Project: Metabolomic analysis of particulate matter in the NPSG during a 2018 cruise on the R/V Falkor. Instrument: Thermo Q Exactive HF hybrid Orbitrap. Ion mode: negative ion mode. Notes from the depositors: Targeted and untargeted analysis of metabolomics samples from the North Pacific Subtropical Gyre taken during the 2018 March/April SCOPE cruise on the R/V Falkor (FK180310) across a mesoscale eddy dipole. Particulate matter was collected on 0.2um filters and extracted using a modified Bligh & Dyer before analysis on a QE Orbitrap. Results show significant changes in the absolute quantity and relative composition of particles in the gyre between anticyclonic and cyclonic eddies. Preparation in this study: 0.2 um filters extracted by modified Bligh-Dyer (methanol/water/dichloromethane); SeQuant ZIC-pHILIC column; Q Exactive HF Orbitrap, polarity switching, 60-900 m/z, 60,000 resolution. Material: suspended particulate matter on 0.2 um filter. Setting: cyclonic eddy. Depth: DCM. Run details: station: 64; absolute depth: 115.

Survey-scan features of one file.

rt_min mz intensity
5.05 283.119 1.1e5
5.05 121.065 1.0e5
5.08 61.009 1.6e5
5.08 139.075 1.4e5
5.10 260.122 1.5e5
5.10 130.086 1.4e5
5.11 294.904 1.1e5
5.13 205.108 1.1e5
5.13 96.984 8.7e4
5.13 169.050 7.8e4
5.14 151.039 9.0e4
5.14 305.161 8.0e4
5.16 203.056 1.2e5
5.16 127.075 9.9e4
5.17 60.870 6.2e5
5.19 82.040 4.2e5
5.19 65.997 3.0e5
5.19 389.182 1.7e5
5.19 274.138 1.2e5
5.19 150.055 1.1e5
5.19 213.113 1.1e5
5.19 293.125 1.0e5
5.20 120.056 6.3e5
5.20 105.045 5.7e5
5.20 171.067 5.3e5
5.20 65.013 4.9e5
5.20 118.040 4.9e5
5.20 134.035 4.9e5
5.20 186.078 4.4e5
5.20 148.051 4.4e5
5.20 92.024 4.0e5
5.20 121.051 3.9e5
5.20 123.055 3.6e5
5.20 122.035 3.1e5
5.20 124.051 3.0e5
5.20 61.027 2.9e5
5.20 136.051 2.8e5
5.20 147.066 2.7e5
5.20 138.066 2.5e5
5.20 144.056 2.4e5
5.20 162.067 2.3e5
5.20 95.024 2.0e5
5.20 146.071 1.9e5
5.20 110.035 1.7e5
5.20 96.008 1.6e5
5.20 99.019 1.6e5
5.20 96.056 1.6e5
5.20 293.161 1.5e5
5.20 199.134 1.5e5
5.20 72.008 1.3e5
5.22 227.371 2.0e5
5.22 349.187 1.6e5
5.23 449.240 1.1e5
5.25 359.172 1.1e5
5.26 121.040 9.0e4
5.26 255.088 8.6e4
5.28 393.214 1.3e5
5.28 215.165 1.1e5
5.29 61.018 3.0e5
5.29 132.983 1.2e5
5.29 93.008 1.2e5
5.29 96.959 1.0e5
5.31 562.875 1.3e5
5.31 283.119 1.0e5
5.31 471.943 9.1e4
5.34 123.044 1.2e5
5.34 431.229 7.4e4
5.35 153.091 1.4e5
5.35 299.114 1.2e5
5.35 102.055 8.3e4
5.37 99.044 3.8e5
5.37 127.075 1.5e5
5.37 311.169 1.4e5
5.37 169.086 1.3e5
5.37 243.160 8.5e4
5.38 60.967 4.2e5
5.38 74.024 1.4e5
5.38 225.113 1.4e5
5.38 185.118 1.1e5
5.40 329.161 1.9e5
5.41 303.145 2.6e5
5.41 343.176 1.0e5
5.41 105.935 1.0e5
5.43 205.108 1.3e5
5.43 60.975 1.2e5
5.43 449.240 8.9e4
5.44 60.870 5.0e5
5.44 64.000 1.6e5
5.44 103.039 1.6e5
5.44 185.045 9.7e4
5.46 335.172 3.8e5
5.46 347.172 3.2e5
5.46 357.192 1.6e5
5.46 60.979 1.5e5
5.46 60.974 1.3e5
5.46 189.113 1.1e5
5.47 317.161 4.1e5
5.47 290.133 1.6e5
5.47 313.130 8.2e4
5.49 305.161 1.1e5
5.49 71.013 1.1e5
5.49 96.056 1.0e5
5.49 185.118 1.0e5
5.50 227.092 1.8e5
5.50 115.033 1.1e5
5.50 199.061 1.1e5
5.50 213.113 8.7e4
5.52 131.035 3.5e5
5.52 60.957 2.1e5
5.52 198.078 1.9e5
5.52 162.067 1.8e5
5.52 299.150 1.8e5
5.52 108.056 1.6e5
5.52 318.165 1.2e5
5.52 123.044 1.2e5
5.53 363.167 2.1e5
5.53 130.086 1.2e5
5.53 122.060 9.8e4
5.53 361.151 7.8e4
5.55 227.368 1.8e5
5.55 315.182 1.1e5
5.56 65.013 3.9e5
5.56 60.957 2.3e5
5.56 99.019 1.6e5
5.56 138.066 1.5e5
5.56 239.140 1.4e5
5.56 255.197 7.5e4
5.58 231.124 1.3e5
5.58 389.219 1.3e5
5.58 357.193 8.4e4
5.60 215.092 6.5e5
5.60 60.870 4.8e5
5.60 285.135 1.8e5
5.60 293.161 1.3e5
5.60 125.035 1.0e5
5.60 72.008 9.0e4
5.60 139.076 8.6e4
5.61 114.935 6.3e5
5.61 60.967 5.4e5
5.61 333.156 4.8e5
5.61 391.198 3.1e5
5.61 393.214 1.5e5
5.61 274.138 1.1e5
5.61 562.875 1.1e5
5.61 167.071 9.8e4
5.61 77.968 9.6e4
5.61 351.166 9.5e4
5.63 219.087 5.4e5
5.63 60.979 2.0e5
5.64 331.177 2.0e5
5.64 317.125 1.5e5
5.64 144.975 1.0e5
5.64 102.055 9.9e4
5.66 61.009 1.8e5
5.66 60.974 1.6e5
5.66 341.161 1.2e5
5.66 283.119 1.2e5
5.66 125.899 1.1e5
5.66 74.024 1.1e5
5.66 215.165 1.0e5
5.69 277.166 2.0e5
5.69 405.213 1.6e5
5.69 213.089 1.1e5
5.69 197.082 9.7e4
5.70 178.072 3.8e5
5.70 61.002 3.3e5
5.70 191.092 2.0e5
5.70 255.087 9.9e4
5.72 177.076 6.3e5
5.72 291.145 4.3e5
5.72 116.071 4.0e5
5.72 275.114 3.5e5
5.72 260.122 1.5e5
5.72 137.940 1.2e5
5.73 273.135 5.6e5
5.73 301.130 2.0e5
5.73 357.156 9.0e4
5.75 375.203 2.3e5
5.75 131.083 1.7e5
5.75 361.187 1.2e5
5.75 60.979 1.2e5
5.75 151.039 1.1e5
5.75 433.245 1.0e5
5.75 96.969 8.5e4
5.75 319.177 8.4e4
5.75 377.182 7.6e4
5.76 60.870 5.4e5
5.76 135.944 3.3e5
5.76 227.370 1.7e5
5.76 121.065 9.0e4
5.78 287.114 2.3e5
5.78 331.140 1.6e5
5.78 61.037 1.6e5
5.78 336.328 1.4e5
5.78 153.091 1.1e5
5.79 60.957 2.9e5
5.79 257.103 2.5e5
5.79 345.156 1.8e5
5.79 189.113 1.4e5
5.79 137.060 9.9e4
